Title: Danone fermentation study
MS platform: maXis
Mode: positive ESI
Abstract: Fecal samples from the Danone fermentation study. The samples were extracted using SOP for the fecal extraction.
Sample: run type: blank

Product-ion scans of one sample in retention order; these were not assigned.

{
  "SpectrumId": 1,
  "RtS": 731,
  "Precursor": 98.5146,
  "mz": [77.9975,80.9757,86.0110,86.9689,87.0052,96.0089,97.0068],
  "RelativeIntensity": [9,4,18,6,100,97,9]
}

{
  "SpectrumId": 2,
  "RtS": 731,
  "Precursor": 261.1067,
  "mz": [136.9270,202.9630,219.9909,224.0075,238.9328,254.9582,256.9441,261.1105],
  "RelativeIntensity": [6,6,10,11,8,5,8,100]
}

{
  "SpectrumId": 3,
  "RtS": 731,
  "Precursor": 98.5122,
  "mz": [77.9972,80.0523,87.0045,88.0251,90.9485,95.0098,95.9874,96.0066],
  "RelativeIntensity": [9,19,100,12,8,12,11,23]
}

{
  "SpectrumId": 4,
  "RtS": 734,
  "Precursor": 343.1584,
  "mz": [105.0328,106.0384,149.0603,163.0744,164.0788,283.0268,295.8755,312.0055],
  "RelativeIntensity": [25,5,5,100,25,5,5,5]
}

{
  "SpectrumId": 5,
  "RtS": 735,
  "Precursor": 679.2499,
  "mz": [97.0641,150.0560,337.1055,338.1125,365.1361,366.1381,415.6744,470.1642,500.0841,501.9238,554.5930,615.6051],
  "RelativeIntensity": [6,6,60,14,100,18,6,6,4,4,4,4]
}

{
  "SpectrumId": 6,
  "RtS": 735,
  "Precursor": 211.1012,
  "mz": [83.0892,90.0079,93.0208,105.0339,138.9622,140.0743,149.0598,150.0636,162.0091,175.9999,185.9305,187.9156,188.9250,189.9596,193.9236,195.1246],
  "RelativeIntensity": [4,6,6,29,6,6,100,8,5,5,6,5,8,5,13,11]
}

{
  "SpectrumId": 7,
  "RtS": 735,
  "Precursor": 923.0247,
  "mz": [229.9220,245.9387,246.9178,247.9305,248.9218,299.9271,319.9305,320.9199,321.9283,341.9384,411.9407,431.9517,433.9471,451.9544,453.9433,454.9336,545.9572,563.9696,565.9641,566.9686,655.9756,657.9668,675.9830,677.9771,678.9785,789.9893,790.9921,923.0132],
  "RelativeIntensity": [7,4,4,17,4,3,5,4,12,4,4,4,7,4,5,5,4,4,23,4,3,6,4,37,6,58,11,100]
}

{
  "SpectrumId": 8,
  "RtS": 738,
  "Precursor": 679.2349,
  "mz": [222.0796,337.1099,338.1081,365.0654,365.1371,366.1407,394.8561,538.6938,552.7452,557.6530,559.6147,641.6719],
  "RelativeIntensity": [6,36,11,9,100,22,4,4,5,5,5,4]
}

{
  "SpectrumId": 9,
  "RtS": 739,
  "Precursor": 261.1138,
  "mz": [113.0623,118.9216,158.9512,170.1019,170.9128,172.9542,196.9217,204.9462,218.9705,234.9505,236.9603,237.0078,237.9108,239.9172,239.9355,261.1129],
  "RelativeIntensity": [7,8,9,7,5,8,9,7,5,5,8,13,8,9,7,100]
}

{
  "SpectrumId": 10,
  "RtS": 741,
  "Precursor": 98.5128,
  "mz": [86.9782,87.0035,96.0087],
  "RelativeIntensity": [11,48,100]
}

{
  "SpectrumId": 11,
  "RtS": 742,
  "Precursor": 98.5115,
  "mz": [87.0045,88.0226,90.9231,90.9476,96.0090,97.0085],
  "RelativeIntensity": [100,7,5,4,96,6]
}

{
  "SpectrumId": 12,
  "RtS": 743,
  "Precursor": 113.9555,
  "mz": [90.9469,100.9442,108.9574],
  "RelativeIntensity": [100,15,12]
}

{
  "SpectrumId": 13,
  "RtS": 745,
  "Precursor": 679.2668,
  "mz": [149.0594,231.0001,273.0934,337.1047,338.1180,365.1367,366.1379,367.1478,418.0158,472.7327,585.8987,624.5750],
  "RelativeIntensity": [8,5,5,27,5,100,18,5,5,4,4,5]
}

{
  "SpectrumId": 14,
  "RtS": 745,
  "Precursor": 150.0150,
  "mz": [105.0336,110.0086,129.0196,131.9309,131.9999,150.0134],
  "RelativeIntensity": [100,9,6,6,9,34]
}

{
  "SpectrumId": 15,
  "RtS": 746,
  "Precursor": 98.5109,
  "mz": [77.9973,86.0048,87.0040,90.9490,96.0098],
  "RelativeIntensity": [16,8,90,4,100]
}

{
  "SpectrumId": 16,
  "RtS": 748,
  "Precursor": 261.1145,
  "mz": [114.9280,121.1042,163.0801,171.9711,180.9556,206.9907,209.9349,210.9011,216.9931,233.0259,233.0533,238.9354,243.0701,246.9194],
  "RelativeIntensity": [70,73,85,88,94,58,58,73,76,55,61,52,76,100]
}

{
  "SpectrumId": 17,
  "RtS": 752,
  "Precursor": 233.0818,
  "mz": [105.0329,126.0932,150.9857,162.9016,163.0272,163.0791,178.9980,188.9301,197.0140,205.0430,208.9694,209.0384,211.9419,215.0186,215.1586,215.2243,218.0779,220.0674,221.0768,233.0791],
  "RelativeIntensity": [6,4,4,3,3,3,2,2,3,3,3,4,2,10,3,3,5,3,4,100]
}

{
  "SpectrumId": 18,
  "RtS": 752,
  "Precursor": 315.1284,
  "mz": [105.0320,149.0595,150.0631],
  "RelativeIntensity": [12,100,16]
}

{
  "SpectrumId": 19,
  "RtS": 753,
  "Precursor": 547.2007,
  "mz": [115.9600,133.9718,183.0596,233.0792,283.8355,337.1060,338.1106,363.0803,393.8586,433.9395,452.7863,483.8816,521.9750,526.9948,527.4800,527.9933,528.7116,536.9843],
  "RelativeIntensity": [7,5,4,10,6,100,36,6,5,4,5,5,4,17,7,5,5,5]
}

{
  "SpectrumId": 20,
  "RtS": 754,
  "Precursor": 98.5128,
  "mz": [87.0043,88.0229,90.9441,94.9872,96.0103,97.0104],
  "RelativeIntensity": [100,6,5,7,84,17]
}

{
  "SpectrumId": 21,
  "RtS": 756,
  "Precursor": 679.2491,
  "mz": [159.8085,291.2101,337.1065,338.1010,365.0796,365.1368,366.1375,367.1422],
  "RelativeIntensity": [4,4,42,7,6,100,13,6]
}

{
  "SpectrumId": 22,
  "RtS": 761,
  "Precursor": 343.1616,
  "mz": [105.0342,163.0749,164.0775,295.8667,300.8912],
  "RelativeIntensity": [35,100,10,5,5]
}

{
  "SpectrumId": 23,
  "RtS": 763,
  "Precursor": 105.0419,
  "mz": [77.0382,95.0504],
  "RelativeIntensity": [100,92]
}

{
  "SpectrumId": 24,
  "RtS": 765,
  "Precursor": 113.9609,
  "mz": [90.9280,90.9485,100.9430,108.9602,113.9629],
  "RelativeIntensity": [6,100,28,39,81]
}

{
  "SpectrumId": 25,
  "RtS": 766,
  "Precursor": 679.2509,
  "mz": [240.1000,337.1068,338.1041,365.1360,365.1847,366.1402,367.1306,375.8926,452.9883,458.9412,468.1391,485.5506,557.6227],
  "RelativeIntensity": [5,42,7,100,5,13,7,5,4,6,5,4,4]
}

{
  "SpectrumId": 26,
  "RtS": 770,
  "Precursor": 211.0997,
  "mz": [84.9600,95.0511,105.0319,149.0603,150.0651,169.1609,180.0934,181.9570,193.9271,195.1300],
  "RelativeIntensity": [7,5,43,100,12,5,4,4,7,6]
}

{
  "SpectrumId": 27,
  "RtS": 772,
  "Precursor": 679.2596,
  "mz": [105.0350,163.0750,337.1020,338.1179,339.1072,365.1367,366.1379,367.1409,405.0160,625.4240,637.3300,637.6628],
  "RelativeIntensity": [11,5,63,9,7,100,13,6,5,5,5,4]
}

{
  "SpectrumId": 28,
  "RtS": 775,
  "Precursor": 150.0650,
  "mz": [77.0410,87.9638,105.0335,106.0369,106.8926,126.9739,128.8776,139.9879,141.9533,146.0328,150.0621],
  "RelativeIntensity": [8,10,100,20,5,5,11,7,5,7,47]
}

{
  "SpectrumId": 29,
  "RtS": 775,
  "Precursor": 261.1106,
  "mz": [121.0985,121.9725,136.0875,190.0931,219.9359,230.9299,232.0305,240.0218,242.8422,243.0773,261.1071],
  "RelativeIntensity": [6,11,13,7,10,12,5,6,6,9,100]
}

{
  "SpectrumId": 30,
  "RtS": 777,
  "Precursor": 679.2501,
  "mz": [337.1043,338.1037,365.1347,366.1383,568.7228],
  "RelativeIntensity": [49,7,100,13,5]
}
